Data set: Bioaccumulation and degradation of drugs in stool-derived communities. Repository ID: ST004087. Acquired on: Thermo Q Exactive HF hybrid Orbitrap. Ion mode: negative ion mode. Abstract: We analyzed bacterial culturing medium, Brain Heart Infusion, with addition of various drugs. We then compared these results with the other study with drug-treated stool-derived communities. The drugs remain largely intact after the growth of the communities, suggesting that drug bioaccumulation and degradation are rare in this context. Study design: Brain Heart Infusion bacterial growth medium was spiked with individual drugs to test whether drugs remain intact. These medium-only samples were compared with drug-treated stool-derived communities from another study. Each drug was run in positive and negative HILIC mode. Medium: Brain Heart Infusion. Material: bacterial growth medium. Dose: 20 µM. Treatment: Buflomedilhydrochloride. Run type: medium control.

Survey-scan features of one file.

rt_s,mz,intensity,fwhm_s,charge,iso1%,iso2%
133,83.530,1.7e5,2,-,-,-
133,286.912,1.7e5,3,-,-,-
133,504.224,1.7e5,2,-,-,-
133,161.417,1.7e5,5,-,-,-
133,498.257,1.6e5,5,-,-,-
133,74.536,1.5e5,2,-,-,-
133,371.230,1.4e5,5,-,-,-
134,153.868,8.3e5,4,-,-,-
134,134.894,8.1e5,4,-,-,-
134,417.218,7.2e5,2,1,22,-
134,453.195,6.2e5,3,-,-,-
134,429.182,4.5e5,4,-,-,-
134,557.332,3.9e5,2,-,-,-
134,185.165,2.9e5,3,-,-,-
134,236.929,2.8e5,3,-,-,-
134,651.326,2.5e5,4,-,-,-
134,227.033,2.0e5,3,-,-,-
134,89.969,1.7e5,3,-,-,-
134,468.246,1.4e5,5,-,-,-
134,290.139,8.0e5,2,-,-,-
134,174.946,5.3e5,3,-,-,-
134,70.945,5.1e5,3,-,-,-
134,372.144,4.2e5,2,-,-,-
134,87.972,2.6e5,3,-,-,-
134,274.141,2.3e5,3,-,-,-
134,270.146,1.5e5,4,-,-,-
134,140.985,1.3e5,4,-,-,-
135,82.971,1.2e6,3,-,-,-
135,155.865,6.3e5,4,-,-,-
135,327.135,4.8e5,3,-,-,-
135,331.125,4.1e5,2,-,-,-
135,140.975,3.6e5,3,-,-,-
135,142.972,3.6e5,3,-,-,-
135,72.942,3.6e5,4,-,-,-
135,136.891,2.4e5,4,-,-,-
135,363.112,2.1e5,2,-,-,-
135,231.044,1.6e5,3,-,-,-
135,329.127,1.1e6,3,-,-,-
135,332.126,5.4e5,3,-,-,-
135,368.102,4.8e5,3,-,-,-
135,94.924,3.8e5,5,-,-,-
135,78.958,3.0e5,3,-,-,-
135,427.185,1.4e6,4,-,-,-
135,200.067,8.3e5,2,-,-,-
135,238.041,6.0e5,2,-,-,-
135,488.262,5.0e5,3,-,-,-
135,170.056,4.7e5,2,-,-,-
135,373.177,4.7e5,2,-,-,-
135,279.099,3.0e5,3,-,-,-
135,330.167,2.9e5,8,-,-,-
135,183.082,2.0e5,4,-,-,-
135,265.083,1.6e5,2,-,-,-
136,215.033,1.4e6,5,-,-,-
136,117.018,1.2e6,5,-,-,-
136,330.113,1.2e6,2,-,-,-
136,160.834,1.1e6,5,-,-,-
136,160.835,9.6e5,3,-,-,-
136,328.094,9.1e5,2,-,-,-
136,362.185,6.6e5,2,-,-,-
136,370.154,5.8e5,2,-,-,-
136,221.024,5.7e5,2,-,-,-
136,334.177,5.2e5,2,-,-,-
136,423.181,4.4e5,2,-,-,-
136,231.098,4.3e5,3,-,-,-
136,228.037,3.9e5,2,-,-,-
136,152.002,3.3e5,2,-,-,-
136,197.859,3.3e5,5,-,-,-
136,212.056,3.0e5,2,-,-,-
136,425.193,3.0e5,4,-,-,-
136,449.181,2.9e5,2,-,-,-
136,254.067,2.7e5,2,-,-,-
136,491.215,2.1e5,2,-,-,-
136,159.029,2.0e5,2,-,-,-
136,413.205,2.0e5,3,-,-,-
136,217.083,1.6e5,2,-,-,-
136,147.066,1.6e5,2,-,-,-
136,207.836,1.3e6,1,-,-,-
136,182.031,1.3e6,2,-,-,-
136,286.141,1.2e6,2,-,-,-
136,405.155,1.1e6,2,-,-,-
136,369.178,8.9e5,2,-,-,-
136,231.932,8.7e5,2,-,-,-
136,245.114,8.6e5,2,-,-,-
136,252.057,7.7e5,2,-,-,-
136,300.157,5.0e5,3,-,-,-
136,301.947,4.8e5,2,-,-,-
136,221.903,4.4e5,1,-,-,-
136,393.191,4.0e5,2,-,-,-
136,322.117,3.7e5,2,-,-,-
136,407.152,3.6e5,2,-,-,-
136,386.157,3.4e5,2,-,-,-
136,247.049,3.4e5,2,-,-,-
136,253.827,3.4e5,1,-,-,-
136,320.102,3.1e5,1,-,-,-
136,483.246,3.0e5,5,-,-,-
136,462.246,2.9e5,2,-,-,-
136,195.762,2.0e5,3,-,-,-
136,451.178,1.9e5,2,-,-,-
136,479.264,1.8e5,3,-,-,-
136,443.288,1.7e5,3,-,-,-
136,184.007,1.6e5,4,-,-,-
136,299.016,1.6e5,8,-,-,-
136,267.075,1.3e5,2,-,-,-
137,350.948,6.4e5,1,-,-,-
137,466.231,4.9e5,2,-,-,-
137,457.163,4.7e5,2,-,-,-
137,146.938,4.1e5,11,-,-,-
137,495.205,4.0e5,2,-,-,-
137,316.151,3.7e5,2,-,-,-
137,352.129,3.2e5,2,-,-,-
137,112.040,2.3e5,2,-,-,-
137,88.003,2.3e5,4,-,-,-
137,94.994,2.1e5,3,-,-,-
137,257.114,2.0e5,2,-,-,-
137,314.209,1.1e6,2,-,-,-
137,215.067,4.4e5,2,-,-,-
137,95.807,3.8e5,2,-,-,-
137,95.809,3.1e5,2,-,-,-
137,406.118,1.1e6,1,-,-,-
137,238.004,8.9e5,2,-,-,-
137,279.012,8.8e5,2,-,-,-
137,407.173,6.5e5,2,-,-,-
137,360.977,5.1e5,1,-,-,-
137,551.320,5.1e5,4,1,36,-
137,310.002,3.9e5,2,-,-,-
137,116.050,3.8e5,2,-,-,-
137,196.072,3.6e5,3,-,-,-
137,208.114,3.5e5,2,-,-,-
137,240.001,3.4e5,1,-,-,-
137,332.165,3.0e5,2,-,-,-
137,249.088,2.8e5,2,-,-,-
137,236.104,2.7e5,2,-,-,-
137,204.079,2.3e5,2,-,-,-
137,415.202,1.6e5,5,-,-,-
137,312.193,1.5e5,2,-,-,-
138,417.226,1.3e6,2,-,-,-
138,467.192,1.0e6,2,1,21,-
138,184.072,8.1e5,3,-,-,-
138,120.927,5.1e5,3,-,-,-
138,210.077,4.9e5,2,-,-,-
138,165.068,4.6e5,2,-,-,-
138,241.038,4.5e5,2,-,-,-
138,490.079,3.5e5,2,-,-,-
138,321.966,2.6e5,2,-,-,-
138,238.131,2.5e5,2,-,-,-
138,405.927,2.1e5,2,-,-,-
138,444.938,1.9e5,2,-,-,-
138,543.190,1.8e5,2,-,-,-
138,62.009,1.7e5,2,-,-,-
138,62.008,1.6e5,2,-,-,-
138,233.104,1.5e5,4,-,-,-
138,131.071,1.3e5,3,-,-,-
138,415.956,1.3e6,2,1,13,19
138,454.967,4.4e5,2,-,-,-
138,242.078,4.3e5,2,-,-,-
138,288.084,3.7e5,2,-,-,-
138,257.162,3.5e5,2,-,-,-
138,303.168,3.2e5,2,-,-,-
138,342.178,2.0e5,2,-,-,-
138,392.194,1.5e5,2,-,-,-
138,551.153,1.5e5,2,-,-,-
138,245.093,1.4e5,2,-,-,-
138,538.928,1.4e5,2,-,-,-
139,397.246,6.6e5,4,1,22,-
139,499.917,6.4e5,2,-,-,-
139,431.230,4.8e5,3,1,29,-
139,337.152,3.9e5,2,-,-,-
139,410.170,3.8e5,4,1,15,-
139,583.879,3.8e5,2,-,-,-
139,333.122,3.5e5,1,-,-,-
139,288.851,2.4e5,4,-,-,-
139,300.135,2.2e5,2,-,-,-
139,211.062,1.9e5,2,-,-,-
139,257.068,1.7e5,1,-,-,-
139,501.916,1.5e5,2,-,-,-
139,384.155,1.4e5,4,-,-,-
139,363.179,1.2e6,3,-,-,-
139,291.099,8.3e5,2,1,19,-
139,409.184,6.4e5,3,1,18,-
139,247.112,6.4e5,3,-,-,-
139,370.815,3.4e5,4,-,-,-
139,716.691,3.1e5,2,-,-,-
139,214.919,2.4e5,3,-,-,-
139,372.812,2.3e5,4,-,-,-
139,375.060,1.8e5,2,-,-,-
139,718.690,1.7e5,2,-,-,-
139,800.652,1.3e5,2,-,-,-
139,92.006,1.3e5,62,-,-,-
139,261.124,1.1e6,3,-,-,-
139,548.767,9.7e5,3,1,6,41
139,299.138,9.4e5,2,-,-,-
139,425.205,5.6e5,3,1,18,-
139,381.972,5.4e5,2,-,-,-
139,632.729,4.7e5,3,-,-,-
139,465.933,4.1e5,2,-,-,-
139,549.895,2.9e5,2,-,-,-
139,634.727,2.3e5,2,-,-,-
139,468.148,2.0e5,3,-,-,-
139,633.857,2.0e5,2,-,-,-
139,454.777,1.8e5,3,-,-,-
